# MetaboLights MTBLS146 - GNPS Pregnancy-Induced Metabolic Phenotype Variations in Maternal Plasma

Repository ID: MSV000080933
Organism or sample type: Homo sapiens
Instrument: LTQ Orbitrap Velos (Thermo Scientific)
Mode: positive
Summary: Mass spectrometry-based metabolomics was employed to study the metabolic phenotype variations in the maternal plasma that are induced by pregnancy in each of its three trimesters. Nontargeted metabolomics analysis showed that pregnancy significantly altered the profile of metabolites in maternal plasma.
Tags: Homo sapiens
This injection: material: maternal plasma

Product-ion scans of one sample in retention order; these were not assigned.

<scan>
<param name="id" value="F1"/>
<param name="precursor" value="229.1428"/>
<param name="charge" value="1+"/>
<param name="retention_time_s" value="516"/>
<mz_array>211.155 147.090 129.101 193.137 199.064 185.086 145.064 101.126 141.111 196.960 171.119 116.150 159.066 183.083</mz_array>
<intensity_array>100 46 40 12 6 5 4 3 3 3 2 2 2 2</intensity_array>
</scan>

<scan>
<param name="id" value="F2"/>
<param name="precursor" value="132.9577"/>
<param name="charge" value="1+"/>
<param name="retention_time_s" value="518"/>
<mz_array>88.989 101.018 105.083 87.088 88.044 115.115 90.024 97.091 91.035 119.082</mz_array>
<intensity_array>100 64 19 19 9 5 4 3 3 3</intensity_array>
</scan>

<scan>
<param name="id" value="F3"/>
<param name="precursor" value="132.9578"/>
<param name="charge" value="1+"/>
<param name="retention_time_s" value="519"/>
<mz_array>88.969 101.003 87.052 105.047 88.019 115.059 90.003 106.104 97.005 119.022</mz_array>
<intensity_array>100 66 20 17 9 8 5 4 4 2</intensity_array>
</scan>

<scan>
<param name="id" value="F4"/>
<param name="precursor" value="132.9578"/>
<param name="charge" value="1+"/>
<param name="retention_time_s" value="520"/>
<mz_array>88.978 101.025 105.092 88.059 115.091 90.109 91.082 97.127 116.126</mz_array>
<intensity_array>100 65 19 8 7 5 4 3 2</intensity_array>
</scan>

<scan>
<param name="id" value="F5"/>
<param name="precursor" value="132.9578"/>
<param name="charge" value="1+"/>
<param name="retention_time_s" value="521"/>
<mz_array>88.988 101.028 105.025 87.108 86.118 88.083 115.155 90.113 119.093 91.056</mz_array>
<intensity_array>100 74 24 23 19 10 8 5 3 3</intensity_array>
</scan>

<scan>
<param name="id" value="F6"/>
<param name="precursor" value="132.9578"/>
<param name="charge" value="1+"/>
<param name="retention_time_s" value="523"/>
<mz_array>88.983 101.060 87.085 105.112 88.078 115.138 116.127 91.069</mz_array>
<intensity_array>100 73 23 19 8 7 2 2</intensity_array>
</scan>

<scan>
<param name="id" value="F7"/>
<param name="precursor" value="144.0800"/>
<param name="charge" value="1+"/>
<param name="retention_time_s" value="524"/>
<mz_array>112.088 126.053 111.126 99.116 101.057 115.140 68.964</mz_array>
<intensity_array>100 43 11 9 7 5 2</intensity_array>
</scan>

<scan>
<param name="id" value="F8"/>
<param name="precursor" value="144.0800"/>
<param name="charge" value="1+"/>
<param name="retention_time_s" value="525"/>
<mz_array>127.062 98.125 99.104 117.104 112.143 116.136 101.097 111.109 115.144 113.092 85.121 102.136 88.067 81.090 103.048 122.125 118.104</mz_array>
<intensity_array>100 41 39 36 30 15 11 10 9 6 4 4 3 3 3 3 3</intensity_array>
</scan>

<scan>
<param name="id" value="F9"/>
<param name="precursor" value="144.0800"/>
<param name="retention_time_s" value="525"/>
<mz_array>127.121 117.137 112.068 99.095 126.059 116.116 101.070 118.031 100.033 112.997 87.052</mz_array>
<intensity_array>100 53 49 41 26 20 4 4 3 3 2</intensity_array>
</scan>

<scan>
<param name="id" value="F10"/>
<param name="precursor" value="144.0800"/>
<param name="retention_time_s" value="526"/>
<mz_array>127.029 117.072 126.044 99.100 117.978 100.114</mz_array>
<intensity_array>100 32 27 22 3 3</intensity_array>
</scan>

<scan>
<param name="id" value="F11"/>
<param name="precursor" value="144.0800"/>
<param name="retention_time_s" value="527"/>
<mz_array>127.132 117.105 112.134 84.089 126.123 116.101 88.106 114.086 85.061 115.036 118.148</mz_array>
<intensity_array>100 51 33 11 10 9 4 4 4 4 3</intensity_array>
</scan>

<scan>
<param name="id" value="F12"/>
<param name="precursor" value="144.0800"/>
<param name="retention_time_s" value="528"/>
<mz_array>127.046 117.061 99.122 112.116 126.102 128.994 103.071 73.075 101.076</mz_array>
<intensity_array>100 47 40 34 7 5 3 3 2</intensity_array>
</scan>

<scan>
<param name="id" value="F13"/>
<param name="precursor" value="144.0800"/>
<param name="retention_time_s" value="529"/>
<mz_array>127.169 117.122 112.097 97.132 109.107 89.069 84.111 103.096</mz_array>
<intensity_array>100 44 32 8 4 4 3 3</intensity_array>
</scan>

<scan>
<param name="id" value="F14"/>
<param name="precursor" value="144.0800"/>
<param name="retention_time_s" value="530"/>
<mz_array>127.080 112.112 135.079 116.021 126.119 101.070 101.964 71.075 113.106 58.089 114.961</mz_array>
<intensity_array>100 42 6 6 5 5 4 3 3 2 2</intensity_array>
</scan>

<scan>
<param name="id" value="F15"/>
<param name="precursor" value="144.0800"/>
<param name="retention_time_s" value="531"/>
<mz_array>127.079 112.104 116.112 85.101 118.097 102.131 83.091</mz_array>
<intensity_array>100 25 8 6 5 3 2</intensity_array>
</scan>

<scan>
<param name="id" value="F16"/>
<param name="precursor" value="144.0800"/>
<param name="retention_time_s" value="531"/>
<mz_array>127.056 112.095 99.116 117.146 100.083 115.102 102.096 111.083 83.113 118.161</mz_array>
<intensity_array>100 49 30 27 8 5 5 5 3 2</intensity_array>
</scan>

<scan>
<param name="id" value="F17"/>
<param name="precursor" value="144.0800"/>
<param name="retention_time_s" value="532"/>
<mz_array>127.120 99.072 100.967 118.090 115.131 109.121</mz_array>
<intensity_array>100 54 9 6 5 5</intensity_array>
</scan>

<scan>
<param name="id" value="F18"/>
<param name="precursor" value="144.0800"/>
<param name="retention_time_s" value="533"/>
<mz_array>127.066 112.141 126.103 117.123 85.097 100.988 102.112</mz_array>
<intensity_array>100 21 14 7 3 3 2</intensity_array>
</scan>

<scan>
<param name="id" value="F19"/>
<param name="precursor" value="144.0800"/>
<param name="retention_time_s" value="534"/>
<mz_array>127.007 112.116 99.060 126.108 83.938 117.159 101.028 102.071 85.114 113.036 102.955</mz_array>
<intensity_array>100 42 36 16 13 9 9 7 4 2 2</intensity_array>
</scan>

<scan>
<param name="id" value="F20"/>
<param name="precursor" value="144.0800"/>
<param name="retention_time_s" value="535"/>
<mz_array>127.076 99.112 98.113 126.094 117.124 101.055 85.109 102.106</mz_array>
<intensity_array>100 21 20 16 15 3 2 2</intensity_array>
</scan>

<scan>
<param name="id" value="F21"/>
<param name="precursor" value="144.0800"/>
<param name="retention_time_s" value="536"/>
<mz_array>127.064 99.093 112.143 98.115 116.115 126.131 117.103 85.106 102.067 111.118 101.004</mz_array>
<intensity_array>100 30 24 21 12 11 11 5 5 2 2</intensity_array>
</scan>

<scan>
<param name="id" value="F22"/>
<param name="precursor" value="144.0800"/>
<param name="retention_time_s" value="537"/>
<mz_array>127.010 99.081 126.076 84.115 116.149 100.959 102.111 109.108</mz_array>
<intensity_array>100 32 16 11 7 5 4 2</intensity_array>
</scan>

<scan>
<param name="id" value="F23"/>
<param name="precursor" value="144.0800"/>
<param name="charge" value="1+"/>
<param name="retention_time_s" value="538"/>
<mz_array>127.069 99.138 126.117 117.160 101.081 100.099 115.145</mz_array>
<intensity_array>100 27 17 8 4 2 2</intensity_array>
</scan>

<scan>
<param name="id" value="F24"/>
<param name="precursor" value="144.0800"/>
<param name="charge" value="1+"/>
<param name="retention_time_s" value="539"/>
<mz_array>127.035 112.121 99.039 98.075 116.121 126.120 117.141 101.071 85.038</mz_array>
<intensity_array>100 30 27 14 12 10 8 4 2</intensity_array>
</scan>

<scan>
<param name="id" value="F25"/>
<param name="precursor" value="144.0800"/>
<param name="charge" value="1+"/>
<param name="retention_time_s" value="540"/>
<mz_array>127.043 99.087 112.083 98.122 126.043 116.131 88.104 109.148 117.043 85.054</mz_array>
<intensity_array>100 28 25 20 12 7 5 4 3 3</intensity_array>
</scan>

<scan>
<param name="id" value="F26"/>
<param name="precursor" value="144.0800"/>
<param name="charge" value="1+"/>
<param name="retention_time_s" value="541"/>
<mz_array>127.104 99.128 98.112 126.145 101.054 113.104 117.140</mz_array>
<intensity_array>100 29 15 15 3 2 2</intensity_array>
</scan>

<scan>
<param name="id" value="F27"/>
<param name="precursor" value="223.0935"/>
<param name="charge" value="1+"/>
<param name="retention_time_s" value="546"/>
<mz_array>205.049 191.004 165.179 177.151 178.143 179.056 163.171 195.165 204.132 149.144 209.094 167.096 207.138 181.082 193.107 206.251 187.241 166.200</mz_array>
<intensity_array>100 98 23 22 20 17 14 14 13 11 10 7 7 7 7 5 5 5</intensity_array>
</scan>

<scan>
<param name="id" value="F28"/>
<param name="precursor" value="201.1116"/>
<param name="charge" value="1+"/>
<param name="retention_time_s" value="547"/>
<mz_array>183.088 129.092 111.076 155.078 169.014 147.079 173.104 101.084 184.120 170.997 165.112 186.143 153.057 157.088</mz_array>
<intensity_array>100 91 27 8 7 6 6 5 4 3 3 2 2 2</intensity_array>
</scan>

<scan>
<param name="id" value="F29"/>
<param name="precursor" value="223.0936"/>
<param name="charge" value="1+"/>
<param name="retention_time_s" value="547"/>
<mz_array>205.012 190.962 177.105 165.140 178.107 195.036 204.232 179.072 163.191 149.057 208.982 223.095 180.108 192.979 189.969 207.208 187.021 194.026</mz_array>
<intensity_array>100 94 22 17 17 16 15 13 13 12 11 10 6 6 6 5 5 5</intensity_array>
</scan>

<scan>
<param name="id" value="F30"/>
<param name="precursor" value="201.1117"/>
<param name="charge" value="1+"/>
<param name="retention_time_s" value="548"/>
<mz_array>183.090 129.081 111.109 169.034 155.088 147.085 184.081 171.013 173.193 101.099 186.137</mz_array>
<intensity_array>100 86 26 8 7 6 5 4 4 4 3</intensity_array>
</scan>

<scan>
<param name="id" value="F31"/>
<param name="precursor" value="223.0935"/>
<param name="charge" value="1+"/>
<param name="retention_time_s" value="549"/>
<mz_array>205.034 190.962 165.131 178.139 177.133 204.225 163.130 179.106 149.050 208.991 195.128 193.056 206.962 187.214 190.153 166.149 167.021 181.134</mz_array>
<intensity_array>100 89 20 19 19 18 16 14 13 13 12 9 9 9 7 7 7 6</intensity_array>
</scan>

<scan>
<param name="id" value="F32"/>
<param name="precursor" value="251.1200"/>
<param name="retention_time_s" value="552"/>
<mz_array>223.008 218.959 233.083 204.909 207.030 191.075 208.938 215.151</mz_array>
<intensity_array>100 21 13 9 5 5 3 2</intensity_array>
</scan>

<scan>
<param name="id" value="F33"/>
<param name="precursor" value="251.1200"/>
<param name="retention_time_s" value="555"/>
<mz_array>222.999 218.997 233.098 204.976 207.083 191.106 209.039</mz_array>
<intensity_array>100 21 12 9 7 6 3</intensity_array>
</scan>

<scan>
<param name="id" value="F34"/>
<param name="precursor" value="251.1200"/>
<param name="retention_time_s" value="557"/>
<mz_array>223.034 205.018 218.997 233.094 207.088 191.004 147.052 209.006 177.062</mz_array>
<intensity_array>100 21 19 16 6 6 6 3 2</intensity_array>
</scan>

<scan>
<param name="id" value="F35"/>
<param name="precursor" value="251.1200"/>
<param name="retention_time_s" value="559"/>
<mz_array>223.013 218.961 204.974 233.061 147.062 206.956 190.940 208.968 217.017 221.030 237.035 178.942 215.194</mz_array>
<intensity_array>100 18 16 15 6 6 5 3 3 2 2 2 2</intensity_array>
</scan>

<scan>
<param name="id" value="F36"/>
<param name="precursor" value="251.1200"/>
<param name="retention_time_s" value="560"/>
<mz_array>223.016 218.994 204.990 233.090 207.086 147.044 190.993 209.018 237.136 217.193</mz_array>
<intensity_array>100 19 15 15 6 5 5 4 2 2</intensity_array>
</scan>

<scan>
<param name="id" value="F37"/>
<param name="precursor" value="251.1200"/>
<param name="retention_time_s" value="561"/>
<mz_array>223.036 219.008 233.119 205.018 207.078 191.005 147.103 209.014 237.051 217.137</mz_array>
<intensity_array>100 17 14 13 6 5 5 4 3 2</intensity_array>
</scan>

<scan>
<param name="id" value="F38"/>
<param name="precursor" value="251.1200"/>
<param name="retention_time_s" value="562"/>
<mz_array>223.017 219.050 204.990 233.113 207.058 190.977 209.110 147.088 237.070</mz_array>
<intensity_array>100 18 15 11 7 5 4 4 3</intensity_array>
</scan>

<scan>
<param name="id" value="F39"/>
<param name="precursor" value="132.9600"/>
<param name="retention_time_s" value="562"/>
<mz_array>89.003 101.027 87.073 105.130 90.030 88.056</mz_array>
<intensity_array>100 27 11 7 3 2</intensity_array>
</scan>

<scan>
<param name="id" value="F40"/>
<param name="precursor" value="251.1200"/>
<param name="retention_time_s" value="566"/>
<mz_array>223.030 219.013 205.032 233.113 207.045 191.012 209.011 237.065 147.028</mz_array>
<intensity_array>100 17 10 10 7 3 3 2 2</intensity_array>
</scan>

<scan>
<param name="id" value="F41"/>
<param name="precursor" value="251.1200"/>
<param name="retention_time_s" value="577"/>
<mz_array>223.002 219.016 233.132 205.059 209.050 190.972 207.044</mz_array>
<intensity_array>100 15 10 5 4 4 4</intensity_array>
</scan>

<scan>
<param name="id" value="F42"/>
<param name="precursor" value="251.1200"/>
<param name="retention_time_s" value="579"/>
<mz_array>223.008 219.011 233.113 205.072 207.035 190.969 209.021</mz_array>
<intensity_array>100 15 12 7 5 5 4</intensity_array>
</scan>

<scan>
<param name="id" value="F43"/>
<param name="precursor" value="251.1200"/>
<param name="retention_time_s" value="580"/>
<mz_array>223.027 218.970 233.109 207.035 191.001 204.962 209.006 237.055</mz_array>
<intensity_array>100 12 11 5 5 4 4 2</intensity_array>
</scan>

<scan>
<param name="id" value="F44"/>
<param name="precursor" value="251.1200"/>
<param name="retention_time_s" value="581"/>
<mz_array>223.029 219.004 233.142 205.112 190.995 207.048 209.036 236.960</mz_array>
<intensity_array>100 15 11 7 5 4 3 2</intensity_array>
</scan>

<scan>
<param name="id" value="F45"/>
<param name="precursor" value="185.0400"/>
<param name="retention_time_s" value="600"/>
<mz_array>139.086 167.039 125.094 153.095</mz_array>
<intensity_array>100 47 11 2</intensity_array>
</scan>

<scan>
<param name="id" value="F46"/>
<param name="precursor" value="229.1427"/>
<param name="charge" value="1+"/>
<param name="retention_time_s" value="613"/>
<mz_array>211.153 147.084 129.101 197.162 193.175 111.064 185.130 201.125 141.099 183.115 199.168 187.178</mz_array>
<intensity_array>100 43 35 11 10 7 4 4 3 3 3 2</intensity_array>
</scan>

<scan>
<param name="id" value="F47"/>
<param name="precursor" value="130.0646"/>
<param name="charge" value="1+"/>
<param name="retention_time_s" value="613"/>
<mz_array>84.084 102.132 74.082 87.077 88.092 98.094 113.108 86.029 85.116 99.076 101.093 97.021</mz_array>
<intensity_array>100 31 29 17 15 10 9 7 6 6 4 2</intensity_array>
</scan>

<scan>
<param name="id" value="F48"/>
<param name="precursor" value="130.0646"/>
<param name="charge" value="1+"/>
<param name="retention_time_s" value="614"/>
<mz_array>84.119 87.115 112.097 86.114 101.024</mz_array>
<intensity_array>100 16 14 11 3</intensity_array>
</scan>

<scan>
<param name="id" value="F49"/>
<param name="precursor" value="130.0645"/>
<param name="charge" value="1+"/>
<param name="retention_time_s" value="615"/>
<mz_array>84.121 102.117 74.091 87.002 112.121 98.082 88.121 86.044 99.129 101.069 109.066 100.060</mz_array>
<intensity_array>100 32 31 21 17 15 14 11 3 3 2 2</intensity_array>
</scan>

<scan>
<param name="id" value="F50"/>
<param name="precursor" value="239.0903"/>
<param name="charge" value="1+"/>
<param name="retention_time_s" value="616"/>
<mz_array>179.086 221.089 193.085 131.172 207.039</mz_array>
<intensity_array>100 78 57 5 2</intensity_array>
</scan>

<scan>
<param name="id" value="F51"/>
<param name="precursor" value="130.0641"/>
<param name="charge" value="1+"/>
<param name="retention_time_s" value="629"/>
<mz_array>84.046 102.101 113.128 112.067 74.047 88.105 86.973 86.083 98.083 85.080 103.043 101.136</mz_array>
<intensity_array>100 29 18 15 12 12 11 11 9 9 4 2</intensity_array>
</scan>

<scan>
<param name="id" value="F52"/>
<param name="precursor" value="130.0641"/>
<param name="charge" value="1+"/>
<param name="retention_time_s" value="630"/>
<mz_array>84.068 102.109 86.997 112.153 85.051 74.076 103.140 99.107</mz_array>
<intensity_array>100 35 17 17 9 7 7 5</intensity_array>
</scan>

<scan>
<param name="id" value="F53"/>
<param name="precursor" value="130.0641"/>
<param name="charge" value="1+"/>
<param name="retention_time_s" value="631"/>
<mz_array>87.086 112.036 113.073 74.076 86.069 85.121 98.113 99.090 103.123 70.100 62.089 101.130 115.072 100.022</mz_array>
<intensity_array>100 79 58 46 45 41 35 29 10 4 4 3 3 3</intensity_array>
</scan>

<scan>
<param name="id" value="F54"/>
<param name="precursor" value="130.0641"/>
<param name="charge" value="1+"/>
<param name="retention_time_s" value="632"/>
<mz_array>84.053 102.116 112.024 85.063 87.087 98.070 99.102 103.096 128.094</mz_array>
<intensity_array>100 32 17 12 11 7 5 4 2</intensity_array>
</scan>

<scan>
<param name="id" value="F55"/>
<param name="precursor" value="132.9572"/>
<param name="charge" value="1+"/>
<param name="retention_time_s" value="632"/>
<mz_array>105.112 101.079 89.025 86.111 115.080 88.096 97.083 90.113</mz_array>
<intensity_array>100 84 77 7 5 4 3 3</intensity_array>
</scan>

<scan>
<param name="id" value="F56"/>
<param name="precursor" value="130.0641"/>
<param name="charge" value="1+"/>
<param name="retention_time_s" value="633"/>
<mz_array>84.096 102.128 113.118 87.023 112.081 86.069 99.113 74.044 85.099</mz_array>
<intensity_array>100 31 19 18 18 12 8 8 5</intensity_array>
</scan>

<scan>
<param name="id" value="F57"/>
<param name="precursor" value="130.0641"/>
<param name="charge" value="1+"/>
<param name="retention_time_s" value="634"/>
<mz_array>84.061 102.092 87.070 113.117 88.124 86.070 112.075 74.031 98.093 99.090 103.135</mz_array>
<intensity_array>100 30 20 14 13 13 12 11 7 7 2</intensity_array>
</scan>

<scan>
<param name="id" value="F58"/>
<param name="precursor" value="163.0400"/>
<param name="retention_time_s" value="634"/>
<mz_array>133.059 135.051 131.061 149.119 134.051 145.027</mz_array>
<intensity_array>100 24 12 7 6 6</intensity_array>
</scan>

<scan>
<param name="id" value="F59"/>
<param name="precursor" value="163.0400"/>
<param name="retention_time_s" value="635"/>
<mz_array>133.072 135.028 107.081 131.003 134.089 121.151 145.097 148.960 131.869 119.073</mz_array>
<intensity_array>100 26 17 16 10 7 7 7 3 2</intensity_array>
</scan>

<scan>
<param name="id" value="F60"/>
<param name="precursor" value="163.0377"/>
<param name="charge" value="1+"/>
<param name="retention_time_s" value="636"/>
<mz_array>133.119 135.155 131.087 149.069 121.135 134.158 145.146 136.149</mz_array>
<intensity_array>100 18 11 9 8 8 4 2</intensity_array>
</scan>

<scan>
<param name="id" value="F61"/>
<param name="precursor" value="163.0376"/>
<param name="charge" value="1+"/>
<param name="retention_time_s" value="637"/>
<mz_array>133.082 135.034 131.025 107.081 145.169 121.146 134.144 149.046</mz_array>
<intensity_array>100 19 17 11 9 9 7 7</intensity_array>
</scan>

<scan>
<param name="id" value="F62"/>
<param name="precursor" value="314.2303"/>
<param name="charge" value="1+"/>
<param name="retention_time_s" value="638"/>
<mz_array>255.230 153.131 135.142 171.154</mz_array>
<intensity_array>100 20 12 3</intensity_array>
</scan>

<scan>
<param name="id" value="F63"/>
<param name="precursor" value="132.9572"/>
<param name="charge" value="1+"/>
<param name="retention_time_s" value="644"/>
<mz_array>105.122 89.008 101.034 87.060 88.037 115.103 116.093 106.020</mz_array>
<intensity_array>100 86 73 11 4 3 2 2</intensity_array>
</scan>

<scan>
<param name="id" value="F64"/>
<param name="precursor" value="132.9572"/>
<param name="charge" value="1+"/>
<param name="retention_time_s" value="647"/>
<mz_array>105.116 89.012 101.047 87.097 106.143 119.063 88.069 115.106 93.131 89.991</mz_array>
<intensity_array>100 82 68 6 4 4 4 3 3 2</intensity_array>
</scan>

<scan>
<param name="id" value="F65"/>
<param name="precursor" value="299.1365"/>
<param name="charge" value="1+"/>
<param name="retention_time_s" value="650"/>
<mz_array>271.196 284.168 240.180 239.178 282.186 257.188 254.192 255.218 226.162 281.196 212.119 238.151 256.241 253.196 225.120 211.121 198.134 227.180</mz_array>
<intensity_array>100 28 21 17 17 16 15 15 11 11 7 7 7 6 6 6 5 5</intensity_array>
</scan>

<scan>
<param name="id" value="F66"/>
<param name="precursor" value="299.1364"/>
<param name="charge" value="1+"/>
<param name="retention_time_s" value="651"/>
<mz_array>271.228 284.197 240.197 257.234 282.210 239.170 254.198 255.219 226.156 281.223 272.242 212.188 253.228 256.213 227.204 225.168 238.153 198.123</mz_array>
<intensity_array>100 26 19 19 17 17 17 15 14 13 8 7 6 6 6 6 6 5</intensity_array>
</scan>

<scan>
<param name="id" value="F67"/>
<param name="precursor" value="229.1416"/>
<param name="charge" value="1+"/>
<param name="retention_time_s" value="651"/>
<mz_array>211.124 147.106 129.103 193.095 197.080 110.941 187.066 201.158 173.190 212.233 141.101 169.167 199.103 155.162 183.167 185.133 186.100</mz_array>
<intensity_array>100 44 34 10 9 8 6 6 5 4 4 4 3 3 3 3 2</intensity_array>
</scan>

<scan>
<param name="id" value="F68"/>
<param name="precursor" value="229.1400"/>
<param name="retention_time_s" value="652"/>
<mz_array>211.108 147.070 129.038 193.123 197.060 201.097 187.061 111.083 183.163 173.222 141.135 101.059 215.134 213.908 202.163 185.130 169.155 198.027</mz_array>
<intensity_array>100 47 41 12 11 9 7 5 5 4 4 3 3 3 3 3 2 2</intensity_array>
</scan>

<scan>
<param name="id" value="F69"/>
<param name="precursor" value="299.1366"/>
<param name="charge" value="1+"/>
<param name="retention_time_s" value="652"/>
<mz_array>271.199 284.149 240.154 257.191 255.205 239.143 254.210 282.192 226.134 281.207 272.196 256.130 212.136 227.183 198.114 225.149 238.143 253.179</mz_array>
<intensity_array>100 31 23 21 21 19 18 17 14 14 10 8 8 7 7 7 7 7</intensity_array>
</scan>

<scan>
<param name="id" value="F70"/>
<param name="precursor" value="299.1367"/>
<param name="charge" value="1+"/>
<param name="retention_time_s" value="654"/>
<mz_array>271.205 284.186 240.167 257.194 239.133 254.152 282.169 255.178 281.216 226.134 272.172 212.103 256.171 238.158 225.142 211.157 198.102 227.134</mz_array>
<intensity_array>100 26 22 19 18 17 17 16 15 12 9 8 8 8 8 6 6 6</intensity_array>
</scan>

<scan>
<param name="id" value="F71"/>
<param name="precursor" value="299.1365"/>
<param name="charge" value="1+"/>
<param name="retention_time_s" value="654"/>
<mz_array>271.240 284.200 240.193 255.264 239.197 254.218 282.204 257.204 281.255 226.187 272.231 256.219 238.215 212.168 253.229 225.178 227.196 198.121</mz_array>
<intensity_array>100 26 21 18 17 17 16 15 14 14 10 8 8 8 7 7 7 6</intensity_array>
</scan>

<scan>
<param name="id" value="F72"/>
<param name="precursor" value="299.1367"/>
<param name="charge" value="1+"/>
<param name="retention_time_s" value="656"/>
<mz_array>271.211 284.196 239.162 240.170 255.201 282.213 257.201 254.181 281.256 226.151 272.203 256.181 212.129 225.108 253.195 238.151 211.145 227.168</mz_array>
<intensity_array>100 28 21 20 18 18 17 17 15 12 12 9 8 7 7 7 6 6</intensity_array>
</scan>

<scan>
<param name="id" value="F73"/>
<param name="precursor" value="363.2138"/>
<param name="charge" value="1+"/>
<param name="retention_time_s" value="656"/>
<mz_array>327.304 309.282 345.315 267.257 297.292 291.272 281.278 269.271 121.084 285.257 251.227 315.292 241.229 279.238 249.210 223.179 225.184 299.287</mz_array>
<intensity_array>100 62 58 30 23 18 17 15 13 10 9 8 8 8 8 6 6 5</intensity_array>
</scan>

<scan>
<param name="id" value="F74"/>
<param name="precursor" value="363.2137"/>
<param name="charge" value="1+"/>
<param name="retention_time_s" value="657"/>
<mz_array>327.292 309.282 345.326 267.264 297.288 291.255 281.244 269.286 121.101 249.214 241.212 251.241 279.251 299.235 315.247 285.222 335.256 225.169</mz_array>
<intensity_array>100 61 53 29 23 16 16 14 12 9 8 8 8 7 7 7 7 6</intensity_array>
</scan>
